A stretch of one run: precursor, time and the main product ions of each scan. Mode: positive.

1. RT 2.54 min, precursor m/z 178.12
strong (>30%): 178.1227 119.0494 91.0549
medium (5-30%): 58.0660 140.0013 155.0066 131.9744 161.0600 55.9353 88.0223 113.9640 160.0520 149.0066
weak (<5%): 167.0161 128.9507 138.0310 90.9482 121.0650 164.0121 72.9377 150.0264 146.9614 132.0571 146.0014 152.0113 59.0738 162.0144 161.0162

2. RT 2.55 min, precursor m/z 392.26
strong (>30%): 86.0971 149.0235 150.0268 227.1754 120.0811
medium (5-30%): 199.1806 392.2546 241.0475 71.0863 261.1602 167.0340 219.0652 279.1708 233.1650 57.0707 168.0371 121.0288
weak (<5%): 69.0707 72.0896 280.1649 189.0551 166.0867

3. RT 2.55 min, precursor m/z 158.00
strong (>30%): 125.0028 97.0082
medium (5-30%): 106.9925 78.9978
weak (<5%): 139.0184 141.0204 156.0256 158.0029 121.0078 147.0202 140.0011

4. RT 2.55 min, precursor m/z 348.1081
strong (>30%): 219.0655
medium (5-30%): 189.0549 348.1067 121.0290 207.0661
weak (<5%): 161.0602

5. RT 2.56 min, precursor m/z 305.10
strong (>30%): 287.0916 241.0473 305.1021
medium (5-30%): 245.0449 219.0654 223.0238 189.0550
weak (<5%): 259.0960 121.0284 227.0704 217.0500

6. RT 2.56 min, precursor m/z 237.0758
strong (>30%): 219.0654
medium (5-30%): 189.0548 121.0287 161.0598

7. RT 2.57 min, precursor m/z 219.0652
strong (>30%): 219.0654
medium (5-30%): 189.0548 121.0288 161.0599
weak (<5%): 81.0342 149.0232 139.0392 133.0648 176.0465 105.0703 204.0418 65.0393 53.0394

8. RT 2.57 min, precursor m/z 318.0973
strong (>30%): 207.0654 318.0975 219.0653
medium (5-30%): 189.0547 112.0397
weak (<5%): 192.0419 121.0288 161.0605 164.0469

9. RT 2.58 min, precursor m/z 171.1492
strong (>30%): 171.1494 89.0716 72.0452
medium (5-30%): 83.0862 55.0552
weak (<5%): 144.9663 97.0081 126.9555 148.0189 130.0081 69.0706 147.9643 121.9502 146.9613 111.0809 129.9520 53.9399 125.0963 88.9528

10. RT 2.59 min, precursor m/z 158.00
strong (>30%): 125.0028 97.0082
medium (5-30%): 106.9924 78.9977
weak (<5%): 139.0184 158.0030

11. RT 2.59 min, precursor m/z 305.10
strong (>30%): 287.0916 305.1020
medium (5-30%): 241.0472 245.0445 219.0652 223.0237 189.0547
weak (<5%): 259.0957

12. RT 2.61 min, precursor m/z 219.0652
strong (>30%): 219.0654
medium (5-30%): 189.0548 121.0287 161.0599
weak (<5%): 81.0342 149.0237 139.0391 133.0648 176.0470 66.0900 204.0422 105.0703

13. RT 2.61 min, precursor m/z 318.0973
strong (>30%): 207.0654 318.0975 219.0654
medium (5-30%): 189.0548 112.0398
weak (<5%): 121.0288 192.0415 161.0595

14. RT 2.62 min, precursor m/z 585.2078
strong (>30%): 219.0653
medium (5-30%): 585.2057 189.0548 121.0292
weak (<5%): 70.0657

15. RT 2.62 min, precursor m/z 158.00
strong (>30%): 125.0028 97.0082
medium (5-30%): 106.9924 78.9978
weak (<5%): 139.0183 158.0028 148.0188 111.0237

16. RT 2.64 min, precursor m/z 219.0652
strong (>30%): 219.0653
medium (5-30%): 189.0547 121.0287 161.0598
weak (<5%): 81.0342 149.0233 139.0392 133.0649 176.0472 105.0704 66.0919 53.0395 204.0422

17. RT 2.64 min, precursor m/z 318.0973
strong (>30%): 207.0653 318.0975 219.0653
medium (5-30%): 189.0547 112.0398
weak (<5%): 121.0288 192.0409 161.0594

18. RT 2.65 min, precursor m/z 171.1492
strong (>30%): 171.1493 89.0716 72.0452
medium (5-30%): 83.0863 55.0551 84.0814 148.0187 97.0081 126.9560
weak (<5%): 147.9646 130.0863 69.0706 130.0082 128.9509 144.9664 167.0608 146.9613 53.9400 140.0496 129.9521 97.0652 103.9402

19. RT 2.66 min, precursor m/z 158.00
strong (>30%): 125.0028 97.0081
medium (5-30%): 106.9924 78.9977 139.0183
weak (<5%): 158.0029 148.0185

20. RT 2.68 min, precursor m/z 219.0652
strong (>30%): 219.0653
medium (5-30%): 189.0547 121.0287 161.0598
weak (<5%): 81.0342 149.0235 139.0389 133.0651 176.0470 105.0703 204.0418 65.0395 53.0395 67.0185

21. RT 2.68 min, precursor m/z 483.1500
strong (>30%): 303.0865 219.0654 285.0762 321.0971
medium (5-30%): 189.0549 483.1521
weak (<5%): 273.0761 249.0752 85.0290 270.0528 73.9077

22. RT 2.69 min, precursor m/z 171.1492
strong (>30%): 171.1493 89.0716 72.0452
medium (5-30%): 83.0862 55.0551 148.0187 97.0082
weak (<5%): 126.9557 53.9399 144.9659 69.0706 129.9524 128.9508 130.0085 88.9529 84.0812 146.9610

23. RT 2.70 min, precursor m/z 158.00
strong (>30%): 125.0028 97.0082
medium (5-30%): 106.9924 78.9978
weak (<5%): 139.0183 158.0030

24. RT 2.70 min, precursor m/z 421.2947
strong (>30%): 403.2847 385.2741 421.2940
medium (5-30%): 213.1284 367.2640 121.1017 111.0809 355.2637 231.1386
weak (<5%): 147.0803 105.0703 373.2731 119.0859 145.1013 171.0805 109.1017 93.0706 81.0708 95.0861 219.0664 185.1321 359.2218 97.0655 107.0861 55.0552 261.1847 159.1171 245.1541

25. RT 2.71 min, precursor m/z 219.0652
strong (>30%): 219.0654 189.0548
medium (5-30%): 121.0287 161.0599
weak (<5%): 81.0342 149.0236 139.0393 133.0649 176.0469 105.0706 204.0422 65.0394 53.0396 191.0702 67.0187

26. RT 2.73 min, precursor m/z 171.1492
strong (>30%): 171.1494 89.0716 72.0452
medium (5-30%): 83.0862 55.0551 148.0186 97.0081
weak (<5%): 69.0706 126.9557 144.9663 147.9630 128.9509 130.0080 53.9399 129.9526 120.0238 146.9615 88.9528 103.9400 55.9354

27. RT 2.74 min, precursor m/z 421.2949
strong (>30%): 421.2948 403.2845 385.2735 111.0811
medium (5-30%): 367.2643 263.1626 70.0658 121.1015 95.0860 109.1016 93.0704 107.0859 119.0859 81.0705 139.1118 91.0547 86.0969 231.1379 133.1019 105.0703 67.0551 123.1171
weak (<5%): 375.2894 201.1276 130.0655 185.1323 135.1158 405.6699

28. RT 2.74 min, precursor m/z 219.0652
strong (>30%): 219.0653
medium (5-30%): 189.0547 121.0287 161.0598
weak (<5%): 81.0342 139.0391 149.0235 133.0649 176.0471 204.0415 105.0705 65.0394 203.0340 148.0517 67.0186

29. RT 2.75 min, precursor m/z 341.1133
strong (>30%): 341.1137
medium (5-30%): 324.0873 296.0916 281.0682 206.0580 91.0580
weak (<5%): 269.0814 219.0655 189.0551 280.0615 177.0546 285.0097 73.0475 70.0659 169.0760 252.0657 254.0590 226.0617 205.0506 121.0284 88.1084 192.9079 220.0694 241.0868 93.8812 148.0900

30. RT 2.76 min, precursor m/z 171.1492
strong (>30%): 171.1493 89.0716 72.0452
medium (5-30%): 83.0862 55.0551 148.0184 97.0081
weak (<5%): 126.9556 69.0707 147.9637 146.9613 130.0078 88.9536 144.9667 94.0613 120.0238 93.0704 107.0859

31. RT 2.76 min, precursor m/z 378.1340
strong (>30%): 219.0653 378.1338 360.1233 189.0547
medium (5-30%): 344.0922 121.0286 161.0596
weak (<5%): 154.0654

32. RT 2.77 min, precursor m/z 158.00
strong (>30%): 125.0028 97.0082
medium (5-30%): 106.9924 78.9977
weak (<5%): 139.0183 158.0030 148.0187

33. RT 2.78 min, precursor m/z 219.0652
strong (>30%): 219.0653
medium (5-30%): 189.0547 121.0287 161.0597
weak (<5%): 81.0342 139.0390 133.0650 149.0234 176.0471 204.0417 105.0703 65.0393 53.0394 167.0341

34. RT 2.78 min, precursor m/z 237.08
strong (>30%): 219.0653
medium (5-30%): 189.0547 213.9227 121.0287
weak (<5%): 55.9353 161.0599 183.9120 203.9383 231.9338 201.9231

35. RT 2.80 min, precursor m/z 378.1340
strong (>30%): 219.0652 378.1339 360.1232 189.0545
medium (5-30%): 86.0971 121.0287 70.0658 344.0922 161.0603
weak (<5%): 132.1019

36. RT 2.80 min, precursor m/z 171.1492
strong (>30%): 171.1493 72.0452 89.0716
medium (5-30%): 83.0863 55.0551 148.0186 97.0081
weak (<5%): 126.9556 69.0706 147.9637 144.9659 128.9507 130.0081 146.9614 120.0238 53.9399 88.9529 95.0856

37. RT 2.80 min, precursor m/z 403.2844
strong (>30%): 403.2853
medium (5-30%): 385.2743 95.0861 121.1013 139.1123 93.0705 367.2648 107.0859 111.0810 109.1018 263.1649 135.0808
weak (<5%): 223.1699 249.1487 163.1116 81.0704 145.1012 181.1227 67.0550 119.0858 69.0707 79.0550 105.0703 133.1015 301.1824 86.0973 373.2734 135.1172

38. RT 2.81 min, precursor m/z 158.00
strong (>30%): 125.0028 97.0082
medium (5-30%): 106.9924 78.9978
weak (<5%): 139.0183 158.0029 111.0238 148.0186

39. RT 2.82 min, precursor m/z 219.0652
strong (>30%): 219.0653
medium (5-30%): 189.0547 121.0287 161.0598
weak (<5%): 81.0342 139.0391 149.0236 133.0651 176.0469 105.0704 204.0421 65.0394 203.0337 191.0705

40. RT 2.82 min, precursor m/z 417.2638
strong (>30%): 417.2642
medium (5-30%): 399.2542 371.2595 261.1494 159.1171 215.1435 381.2438 187.1119
weak (<5%): 95.0862 70.0658 343.2263 133.0651 133.1011 145.1017 353.2488 363.2317 351.2356 119.0856 107.0861 243.1382 213.1274 121.1010 187.1478 69.0708 109.1015 205.1568 157.1024 111.0810

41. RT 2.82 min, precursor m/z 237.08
strong (>30%): 219.0653
medium (5-30%): 189.0546 213.9228 121.0287 55.9353 183.9118
weak (<5%): 161.0596 203.9385 201.9230 231.9328

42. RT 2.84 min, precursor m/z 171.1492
strong (>30%): 171.1492 89.0716 72.0452
medium (5-30%): 83.0863 55.0551 148.0186 97.0079
weak (<5%): 144.9662 126.9555 69.0706 147.9631 146.9615 130.0082 88.9530 120.0236 128.9511 53.9399 129.9525 70.9424

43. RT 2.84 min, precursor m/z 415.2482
strong (>30%): 415.2481 369.2426
medium (5-30%): 397.2376 341.2111 187.1117 159.1168 201.1275
weak (<5%): 287.1647 379.2283 215.1437 95.0862 145.1017 123.0807 133.0650 67.0551 105.0703 131.0855 159.0803 93.0704 173.0969 107.0860 135.0805 119.0860 187.1484 157.1011 173.1325 351.2324 70.0660

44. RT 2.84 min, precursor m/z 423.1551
strong (>30%): 219.0653 189.0547 423.1553
medium (5-30%): 144.0809 130.0653 406.1286 121.0287
weak (<5%): 217.0973 161.0597 207.0654 200.0707

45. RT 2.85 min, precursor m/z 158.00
strong (>30%): 125.0028 97.0082
medium (5-30%): 106.9924 78.9977 139.0183
weak (<5%): 158.0030 121.0078

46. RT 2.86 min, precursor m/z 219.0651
strong (>30%): 219.0653 189.0547
medium (5-30%): 121.0287 161.0598
weak (<5%): 81.0342 139.0390 149.0235 133.0649 176.0470 204.0417 105.0705 65.0394 67.0186

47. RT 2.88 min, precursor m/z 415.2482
strong (>30%): 415.2480 369.2428
medium (5-30%): 397.2368 341.2117 187.1120 201.1274
weak (<5%): 215.1436 159.1172 287.1638 70.0658 173.0962 121.1015 123.0804 379.2289 109.0649 95.0860 145.1012 135.0805 107.0857 398.2517 187.1479 67.0551 247.1335 157.1012 197.1320 59.9772 244.7849 131.0855

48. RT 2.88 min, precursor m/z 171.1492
strong (>30%): 171.1493 89.0716 72.0452
medium (5-30%): 83.0863 55.0551 148.0187 97.0080
weak (<5%): 69.0705 147.9639 126.9557 144.9660 88.9530 53.9399 128.9509 130.0083 146.9612 129.9530

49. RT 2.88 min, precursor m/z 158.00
strong (>30%): 125.0028 97.0082
medium (5-30%): 106.9924 78.9978 139.0183
weak (<5%): 158.0029 148.0186

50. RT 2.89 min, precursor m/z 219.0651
strong (>30%): 219.0654
medium (5-30%): 189.0548 121.0287 161.0598
weak (<5%): 81.0342 139.0390 149.0237 133.0649 204.0422 176.0472 105.0703 65.0395 167.0339 53.0395 203.0341

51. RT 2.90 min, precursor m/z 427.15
strong (>30%): 219.0653
medium (5-30%): 189.0547 427.1490 121.0286
weak (<5%): 161.0601 354.1334

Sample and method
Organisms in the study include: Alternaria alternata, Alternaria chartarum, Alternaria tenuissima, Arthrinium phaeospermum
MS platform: Q Exactive Plus
Preparation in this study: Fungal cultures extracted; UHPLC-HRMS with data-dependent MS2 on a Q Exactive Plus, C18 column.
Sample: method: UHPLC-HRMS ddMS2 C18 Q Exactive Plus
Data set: environmental fungi dataset 01
Keywords: fungi, specialized metabolism, environmental strains
